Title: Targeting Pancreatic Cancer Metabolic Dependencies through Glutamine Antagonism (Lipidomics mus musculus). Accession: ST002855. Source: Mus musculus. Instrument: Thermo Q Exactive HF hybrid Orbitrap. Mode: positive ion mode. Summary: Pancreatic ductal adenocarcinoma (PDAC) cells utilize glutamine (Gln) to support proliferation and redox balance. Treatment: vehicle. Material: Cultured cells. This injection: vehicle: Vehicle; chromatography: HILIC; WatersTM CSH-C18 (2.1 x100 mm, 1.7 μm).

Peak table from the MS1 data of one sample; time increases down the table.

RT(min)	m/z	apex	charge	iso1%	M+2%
19.78	401.3015	1.3e5	-	-	-
19.78	360.2387	1.3e5	-	-	-
19.78	358.2341	1.3e5	-	-	-
19.78	402.2967	1.3e5	-	-	-
19.78	376.2699	1.2e5	-	-	-
19.78	401.2652	1.2e5	-	-	-
19.78	393.2963	1.2e5	-	-	-
19.78	365.2651	1.2e5	-	-	-
19.78	358.2594	1.2e5	-	-	-
19.78	387.2495	1.2e5	-	-	-
19.78	354.2393	1.1e5	-	-	-
19.78	362.2653	1.1e5	-	-	-
19.78	431.3123	1.1e5	-	-	-
19.78	355.2596	1.1e5	-	-	-
19.78	366.2855	1.1e5	-	-	-
19.78	366.2492	1.1e5	-	-	-
19.78	359.2908	1.1e5	-	-	-
19.78	380.2647	1.1e5	-	-	-
19.78	415.2809	1.1e5	-	-	-
19.78	417.2965	1.1e5	-	-	-
19.78	360.2860	1.1e5	-	-	-
19.78	372.2861	1.1e5	-	-	-
19.78	447.3072	1.1e5	-	-	-
19.78	361.2337	1.0e5	-	-	-
19.78	377.3013	1.0e5	-	-	-
19.78	365.3015	1.0e5	-	-	-
19.78	416.3124	1.0e5	-	-	-
19.78	374.2543	1.0e5	-	-	-
19.78	418.2917	1.0e5	-	-	-
19.78	400.2811	1.0e5	-	-	-
19.78	356.2436	1.0e5	-	-	-
19.78	388.2699	9.9e4	-	-	-
19.78	350.2543	9.9e4	-	-	-
19.78	419.2758	9.9e4	-	-	-
19.78	362.2904	9.9e4	-	-	-
19.78	355.2232	9.8e4	-	-	-
19.78	359.2181	9.8e4	-	-	-
19.78	403.3172	9.7e4	-	-	-
19.78	402.2604	9.6e4	-	-	-
19.78	373.2339	9.6e4	-	-	-
